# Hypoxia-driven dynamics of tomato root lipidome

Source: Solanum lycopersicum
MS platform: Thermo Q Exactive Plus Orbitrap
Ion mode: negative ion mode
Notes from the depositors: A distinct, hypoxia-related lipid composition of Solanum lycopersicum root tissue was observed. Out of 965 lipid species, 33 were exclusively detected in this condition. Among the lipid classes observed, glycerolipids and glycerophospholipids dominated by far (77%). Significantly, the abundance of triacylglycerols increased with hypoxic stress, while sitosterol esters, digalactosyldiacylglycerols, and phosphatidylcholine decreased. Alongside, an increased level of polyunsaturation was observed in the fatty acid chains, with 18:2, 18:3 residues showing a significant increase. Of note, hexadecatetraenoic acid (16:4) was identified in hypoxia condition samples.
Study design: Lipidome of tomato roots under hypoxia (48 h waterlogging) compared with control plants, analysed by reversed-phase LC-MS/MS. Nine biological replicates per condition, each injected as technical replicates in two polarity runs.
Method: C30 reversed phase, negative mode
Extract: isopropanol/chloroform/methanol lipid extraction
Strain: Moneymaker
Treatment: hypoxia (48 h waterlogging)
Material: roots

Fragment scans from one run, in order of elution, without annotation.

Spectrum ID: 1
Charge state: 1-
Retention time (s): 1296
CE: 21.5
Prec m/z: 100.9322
peak|质荷比|相对强度
1|57.0330|11
2|100.9322|1000

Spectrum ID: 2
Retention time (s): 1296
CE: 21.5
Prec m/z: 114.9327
peak|质荷比|相对强度
1|59.0126|34
2|68.9943|414
3|71.0487|26
4|86.0726|24
5|97.9300|125
6|99.9244|562
7|114.9327|1000

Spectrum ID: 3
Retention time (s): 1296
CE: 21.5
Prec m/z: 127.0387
peak|质荷比|相对强度
1|70.6010|606
2|70.6052|1000
3|74.7270|233
4|83.0487|790
5|94.8150|279
6|95.5287|226
7|109.3637|296

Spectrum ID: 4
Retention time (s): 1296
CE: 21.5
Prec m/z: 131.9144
peak|质荷比|相对强度
1|97.2681|64
2|99.4456|22
3|99.9244|75
4|100.9323|47
5|115.9194|1000

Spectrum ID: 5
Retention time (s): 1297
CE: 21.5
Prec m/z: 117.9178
peak|质荷比|相对强度
1|70.0022|108
2|99.9244|1000
3|100.9245|150
4|101.9227|42
5|117.9178|379

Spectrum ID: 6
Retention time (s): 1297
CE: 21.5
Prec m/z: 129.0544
peak|质荷比|相对强度
1|85.0281|1000
2|99.9242|531
3|101.0227|322
4|111.9230|246
5|129.0547|432

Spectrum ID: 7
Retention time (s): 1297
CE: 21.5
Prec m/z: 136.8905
peak|质荷比|相对强度
1|93.0332|239
2|93.0442|61
3|136.8906|1000

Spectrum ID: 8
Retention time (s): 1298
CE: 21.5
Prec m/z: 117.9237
peak|质荷比|相对强度
1|99.9243|645
2|100.9245|110
3|101.9228|20
4|117.9272|1000

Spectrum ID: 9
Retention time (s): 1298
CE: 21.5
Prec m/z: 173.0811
peak|质荷比|相对强度
1|57.0330|24
2|59.0123|64
3|99.9245|90
4|100.9318|31
5|111.0802|539
6|112.0839|25
7|115.9193|100
8|116.9273|151
9|127.1119|25
10|129.0910|51
11|129.8777|79
12|156.8936|26
13|173.0810|1000

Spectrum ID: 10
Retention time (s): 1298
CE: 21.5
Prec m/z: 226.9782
peak|质荷比|相对强度
1|68.9943|67
2|112.9842|1000
3|158.9744|43
4|189.0199|26
5|209.1157|34

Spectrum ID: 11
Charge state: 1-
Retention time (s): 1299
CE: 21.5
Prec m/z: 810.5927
peak|质荷比|相对强度
1|100.9322|164
2|115.9194|403
3|158.9745|1000

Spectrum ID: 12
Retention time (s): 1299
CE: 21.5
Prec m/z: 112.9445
peak|质荷比|相对强度
1|68.9943|1000

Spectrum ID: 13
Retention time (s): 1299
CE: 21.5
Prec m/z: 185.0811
peak|质荷比|相对强度
1|118.1611|39
2|123.0805|78
3|125.0960|106
4|139.8886|87
5|140.8986|575
6|141.0910|559
7|141.9039|57
8|156.8938|1000
9|185.0809|415

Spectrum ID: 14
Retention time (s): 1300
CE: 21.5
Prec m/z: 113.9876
peak|质荷比|相对强度
1|59.0489|25
2|68.9942|1000
3|69.9976|873
4|71.0756|44
5|71.0796|37
6|97.9298|113
7|113.9876|169

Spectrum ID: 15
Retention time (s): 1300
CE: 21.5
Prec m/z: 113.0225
peak|质荷比|相对强度
1|68.9943|1000

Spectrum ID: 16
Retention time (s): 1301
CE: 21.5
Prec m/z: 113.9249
peak|质荷比|相对强度
1|59.0487|41
2|68.9943|1000
3|69.9976|884
4|97.9298|122
5|113.9249|963

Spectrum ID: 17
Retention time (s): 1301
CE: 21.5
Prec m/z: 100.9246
peak|质荷比|相对强度
1|61.0219|13
2|100.9246|1000

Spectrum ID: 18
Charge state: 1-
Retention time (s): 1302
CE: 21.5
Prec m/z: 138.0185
peak|质荷比|相对强度
1|74.0348|24
2|90.9006|24
3|108.0204|89
4|111.0067|28
5|138.0185|1000

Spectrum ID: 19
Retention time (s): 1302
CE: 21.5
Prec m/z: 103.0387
peak|质荷比|相对强度
1|57.0331|1000
2|59.0486|248
3|99.9244|101
4|100.9243|184
5|103.0387|370

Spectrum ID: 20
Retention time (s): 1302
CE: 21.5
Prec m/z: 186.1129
peak|质荷比|相对强度
1|76.9785|18
2|125.0958|510
3|127.8880|26
4|139.8882|43
5|141.9044|26
6|142.8970|128
7|158.8918|217
8|186.1127|1000

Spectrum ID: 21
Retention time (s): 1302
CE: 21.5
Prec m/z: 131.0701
peak|质荷比|相对强度
1|62.0117|68
2|83.0921|71
3|85.0645|310
4|85.9157|79
5|87.0438|662
6|98.9380|125
7|99.9245|421
8|113.0228|107
9|113.9250|1000
10|131.0700|538

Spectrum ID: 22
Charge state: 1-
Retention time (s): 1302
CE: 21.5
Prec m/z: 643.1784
peak|质荷比|相对强度
1|73.0495|43
2|100.9322|188
3|115.9196|459
4|158.9745|1000
5|435.2132|46

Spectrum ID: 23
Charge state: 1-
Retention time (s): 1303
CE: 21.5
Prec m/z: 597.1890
peak|质荷比|相对强度
1|100.9323|144
2|103.8578|20
3|112.9840|124
4|115.9193|413
5|158.9744|1000
6|211.8999|22

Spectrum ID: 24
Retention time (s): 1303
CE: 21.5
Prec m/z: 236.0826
peak|质荷比|相对强度
1|87.9237|77
2|91.9298|268
3|103.9189|200
4|107.9246|74
5|162.8924|95
6|174.0090|282
7|176.0246|656
8|178.0400|1000
9|179.1704|78
10|186.0515|88
11|190.9276|94
12|199.9987|78
13|203.9410|203
14|204.9393|200
15|236.0829|273

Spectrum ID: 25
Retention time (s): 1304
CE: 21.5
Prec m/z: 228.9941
peak|质荷比|相对强度
1|112.9845|398
2|182.9875|739
3|184.8636|205
4|196.9155|1000
5|199.8516|276

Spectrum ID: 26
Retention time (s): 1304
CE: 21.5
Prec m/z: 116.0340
peak|质荷比|相对强度
1|99.9243|1000
2|100.9244|44

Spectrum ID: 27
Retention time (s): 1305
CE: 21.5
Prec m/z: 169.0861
peak|质荷比|相对强度
1|60.9231|25
2|71.0487|81
3|97.0646|36
4|125.0593|53
5|125.0959|1000
6|169.0859|491

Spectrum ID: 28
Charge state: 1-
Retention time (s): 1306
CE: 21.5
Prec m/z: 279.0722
peak|质荷比|相对强度
1|99.0071|710
2|104.0141|341
3|129.0180|1000
4|138.0055|404
5|161.9464|313
6|234.9138|650

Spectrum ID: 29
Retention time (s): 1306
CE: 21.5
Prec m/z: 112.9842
peak|质荷比|相对强度
1|68.9943|1000
2|112.9842|94

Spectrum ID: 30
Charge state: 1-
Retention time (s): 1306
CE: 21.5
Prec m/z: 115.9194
peak|质荷比|相对强度
1|71.1815|15
2|99.9243|112
3|115.9194|1000

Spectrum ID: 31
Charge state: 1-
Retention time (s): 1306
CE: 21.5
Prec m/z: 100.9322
peak|质荷比|相对强度
1|99.9244|336
2|100.8975|6
3|100.9246|407
4|100.9322|1000
5|100.9653|6

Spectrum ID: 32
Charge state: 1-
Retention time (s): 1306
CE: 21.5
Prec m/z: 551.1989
peak|质荷比|相对强度
1|68.9943|122
2|112.9843|1000

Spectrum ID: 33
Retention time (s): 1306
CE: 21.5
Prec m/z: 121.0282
peak|质荷比|相对强度
1|94.0283|46
2|121.0282|1000

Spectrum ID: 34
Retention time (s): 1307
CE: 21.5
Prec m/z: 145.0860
peak|质荷比|相对强度
1|83.0488|59
2|99.0802|24
3|99.9244|64
4|100.9322|533
5|101.0594|43
6|101.9325|70
7|115.9194|1000
8|116.9194|107
9|116.9273|39
10|145.0858|40

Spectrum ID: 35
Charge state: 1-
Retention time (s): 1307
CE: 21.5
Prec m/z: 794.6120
peak|质荷比|相对强度
1|68.9943|104
2|112.9842|1000

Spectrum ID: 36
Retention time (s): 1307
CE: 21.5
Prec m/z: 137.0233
peak|质荷比|相对强度
1|93.0333|793
2|137.0238|1000

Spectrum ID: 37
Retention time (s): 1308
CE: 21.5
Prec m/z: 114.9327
peak|质荷比|相对强度
1|68.9943|340
2|70.0011|134
3|70.0054|54
4|71.0123|24
5|71.0486|19
6|74.0503|18
7|83.9740|15
8|94.9128|15
9|97.9300|136
10|99.9243|615
11|114.9327|1000

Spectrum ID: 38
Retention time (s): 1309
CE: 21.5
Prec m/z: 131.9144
peak|质荷比|相对强度
1|99.9243|91
2|100.9322|69
3|115.9194|1000

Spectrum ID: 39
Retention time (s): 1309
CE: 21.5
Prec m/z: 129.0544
peak|质荷比|相对强度
1|85.0281|1000
2|99.9244|474
3|100.9058|177
4|101.0226|246
5|129.0549|253

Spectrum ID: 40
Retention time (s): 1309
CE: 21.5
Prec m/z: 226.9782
peak|质荷比|相对强度
1|68.9942|69
2|112.9843|1000
3|158.9746|25

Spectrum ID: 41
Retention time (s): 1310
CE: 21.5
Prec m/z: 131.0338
peak|质荷比|相对强度
1|71.0780|108
2|71.0822|185
3|85.0645|228
4|87.0437|533
5|97.8995|67
6|99.9244|358
7|113.9249|1000
8|131.0338|312

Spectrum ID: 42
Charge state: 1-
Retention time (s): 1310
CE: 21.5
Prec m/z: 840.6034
peak|质荷比|相对强度
1|89.0229|24
2|100.9322|146
3|115.9194|387
4|158.9745|1000

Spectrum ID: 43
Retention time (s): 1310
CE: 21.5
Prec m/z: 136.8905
peak|质荷比|相对强度
1|53.9632|43
2|56.0016|36
3|93.0330|283
4|136.8905|1000

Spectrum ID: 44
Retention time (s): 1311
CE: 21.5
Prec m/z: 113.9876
peak|质荷比|相对强度
1|59.0487|33
2|68.9943|1000
3|69.9976|869
4|70.0282|23
5|71.0764|63
6|97.9299|131
7|113.9876|173

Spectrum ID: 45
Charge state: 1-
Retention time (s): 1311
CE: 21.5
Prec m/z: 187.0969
peak|质荷比|相对强度
1|56.0135|13
2|59.0125|25
3|99.9244|36
4|115.9193|26
5|116.9275|13
6|125.0959|532
7|126.0996|23
8|141.8780|11
9|142.8971|106
10|143.0703|14
11|143.1071|15
12|143.8980|127
13|158.8920|146
14|159.8928|221
15|169.0860|21
16|187.0969|1000

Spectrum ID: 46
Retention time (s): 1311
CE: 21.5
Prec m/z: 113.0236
peak|质荷比|相对强度
1|68.9943|1000

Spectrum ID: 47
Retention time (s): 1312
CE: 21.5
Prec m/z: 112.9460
peak|质荷比|相对强度
1|68.9943|1000

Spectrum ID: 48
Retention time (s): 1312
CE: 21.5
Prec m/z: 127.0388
peak|质荷比|相对强度
1|78.8961|365
2|83.0487|1000
3|91.0090|352
4|127.0387|775

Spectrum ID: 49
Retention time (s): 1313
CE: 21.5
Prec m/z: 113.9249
peak|质荷比|相对强度
1|59.0487|63
2|68.9943|1000
3|69.9976|890
4|97.9299|116
5|113.9250|872

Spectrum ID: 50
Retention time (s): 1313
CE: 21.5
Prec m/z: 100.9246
peak|质荷比|相对强度
1|57.0329|13
2|100.9246|1000

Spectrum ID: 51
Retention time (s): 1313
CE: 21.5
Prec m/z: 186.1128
peak|质荷比|相对强度
1|60.9759|18
2|96.1012|21
3|118.9861|19
4|120.9048|18
5|125.0959|504
6|139.8885|34
7|142.8974|116
8|158.8921|207
9|169.0859|30
10|186.1127|1000

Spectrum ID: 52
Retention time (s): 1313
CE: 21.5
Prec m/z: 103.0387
peak|质荷比|相对强度
1|57.0331|1000
2|59.0488|214
3|61.9353|68
4|100.9243|187
5|103.0386|378

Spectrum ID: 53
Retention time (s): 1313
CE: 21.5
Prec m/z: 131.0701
peak|质荷比|相对强度
1|51.0672|75
2|76.8837|75
3|85.0644|279
4|87.0438|656
5|99.9244|446
6|113.9250|1000
7|131.0701|525

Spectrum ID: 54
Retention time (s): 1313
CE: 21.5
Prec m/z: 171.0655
peak|质荷比|相对强度
1|59.0123|78
2|86.9556|86
3|99.0804|87
4|109.0650|96
5|111.0803|182
6|115.9198|92
7|127.0752|1000
8|127.1116|145
9|171.0659|541

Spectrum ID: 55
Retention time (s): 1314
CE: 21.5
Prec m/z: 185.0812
peak|质荷比|相对强度
1|97.0649|45
2|123.0805|88
3|125.0959|213
4|133.9090|44
5|138.8895|55
6|139.8896|66
7|140.8988|756
8|141.0807|83
9|141.0910|621
10|141.9038|90
11|156.8937|1000
12|185.0813|476

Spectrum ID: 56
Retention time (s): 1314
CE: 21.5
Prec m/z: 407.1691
peak|质荷比|相对强度
1|112.9843|1000
2|201.1805|92
3|210.1398|100
4|280.7010|87

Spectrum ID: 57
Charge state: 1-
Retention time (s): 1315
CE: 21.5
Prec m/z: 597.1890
peak|质荷比|相对强度
1|100.9320|129
2|112.9842|98
3|115.9195|427
4|116.9268|41
5|129.9773|44
6|154.9756|49
7|158.9744|1000
8|271.8483|43
9|360.4080|46
10|389.4263|51
11|541.1389|50

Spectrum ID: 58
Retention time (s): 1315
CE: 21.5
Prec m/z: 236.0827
peak|质荷比|相对强度
1|71.0770|416
2|91.9299|356
3|91.9975|77
4|93.0967|83
5|103.9187|349
6|107.9246|103
7|112.9848|85
8|135.9930|99
9|145.9296|141
10|162.8937|115
11|174.0088|346
12|176.0244|675
13|178.0402|1000
14|190.9282|141
15|203.9402|193
16|204.9395|237
17|236.0836|213

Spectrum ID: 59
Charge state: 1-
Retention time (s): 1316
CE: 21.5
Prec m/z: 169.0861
peak|质荷比|相对强度
1|60.0107|25
2|71.0488|68
3|97.0644|40
4|123.0803|39
5|125.0596|68
6|125.0959|1000
7|169.0862|424

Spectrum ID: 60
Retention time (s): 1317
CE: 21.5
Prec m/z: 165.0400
peak|质荷比|相对强度
1|93.0333|108
2|107.0124|61
3|121.0281|356
4|121.0645|87
5|149.0086|1000
6|165.0400|786

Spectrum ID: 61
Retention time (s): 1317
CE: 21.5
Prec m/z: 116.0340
peak|质荷比|相对强度
1|73.0280|37
2|99.9244|1000

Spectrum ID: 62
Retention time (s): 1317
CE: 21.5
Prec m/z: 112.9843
peak|质荷比|相对强度
1|68.9943|1000
2|112.9843|91

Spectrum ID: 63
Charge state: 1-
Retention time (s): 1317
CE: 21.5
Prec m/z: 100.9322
peak|质荷比|相对强度
1|99.9244|350
2|100.8949|8
3|100.9024|16
4|100.9246|371
5|100.9322|1000
6|100.9663|8
7|101.0231|8

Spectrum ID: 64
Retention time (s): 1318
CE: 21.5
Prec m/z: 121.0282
peak|质荷比|相对强度
1|64.8926|23
2|94.0283|31
3|121.0282|1000

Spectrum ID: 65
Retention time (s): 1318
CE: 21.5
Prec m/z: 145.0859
peak|质荷比|相对强度
1|69.0469|249
2|69.0511|34
3|83.0489|63
4|99.0801|24
5|99.9244|56
6|100.9322|547
7|101.0593|67
8|101.9325|48
9|115.9194|1000
10|116.9195|137
11|116.9274|45
12|145.0860|55

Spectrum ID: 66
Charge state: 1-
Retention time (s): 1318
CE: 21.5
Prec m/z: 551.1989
peak|质荷比|相对强度
1|68.9943|70
2|112.9842|1000
3|235.7690|28
4|242.9936|24
5|345.7876|28

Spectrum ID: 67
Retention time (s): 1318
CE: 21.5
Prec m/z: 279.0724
peak|质荷比|相对强度
1|129.0179|1000
2|172.8030|305
3|177.0537|354
4|183.8173|356
5|196.9276|291
6|231.2322|358
7|231.2789|321

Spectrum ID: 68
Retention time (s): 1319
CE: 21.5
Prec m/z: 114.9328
peak|质荷比|相对强度
1|68.9943|417
2|69.9977|25
3|71.0488|25
4|81.9040|21
5|93.8641|21
6|97.9301|125
7|98.0237|28
8|99.9243|691
9|114.9328|1000

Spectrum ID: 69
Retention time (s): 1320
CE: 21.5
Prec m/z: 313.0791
peak|质荷比|相对强度
1|75.0072|858
2|91.0206|1000
3|122.0309|42
4|182.0798|40
5|255.2323|145

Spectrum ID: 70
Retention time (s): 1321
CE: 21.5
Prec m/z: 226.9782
peak|质荷比|相对强度
1|68.9943|67
2|112.9842|1000
3|162.9716|24

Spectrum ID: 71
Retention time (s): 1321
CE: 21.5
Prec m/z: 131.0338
peak|质荷比|相对强度
1|85.0645|359
2|87.0438|912
3|99.9245|357
4|113.9250|1000
5|115.9155|97
6|131.0338|376

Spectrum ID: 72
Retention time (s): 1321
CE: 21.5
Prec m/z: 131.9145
peak|质荷比|相对强度
1|70.6454|77
2|70.6497|30
3|99.9243|65
4|100.9321|41
5|115.9194|1000

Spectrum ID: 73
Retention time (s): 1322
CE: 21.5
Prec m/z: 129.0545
peak|质荷比|相对强度
1|70.9783|1000
2|81.9362|154
3|85.0278|981
4|99.9244|357
5|101.0227|238
6|129.0543|347

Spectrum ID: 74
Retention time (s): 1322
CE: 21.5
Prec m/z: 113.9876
peak|质荷比|相对强度
1|57.0331|27
2|59.0486|48
3|68.9943|1000
4|69.9976|849
5|70.0282|28
6|97.9298|73
7|113.9878|158
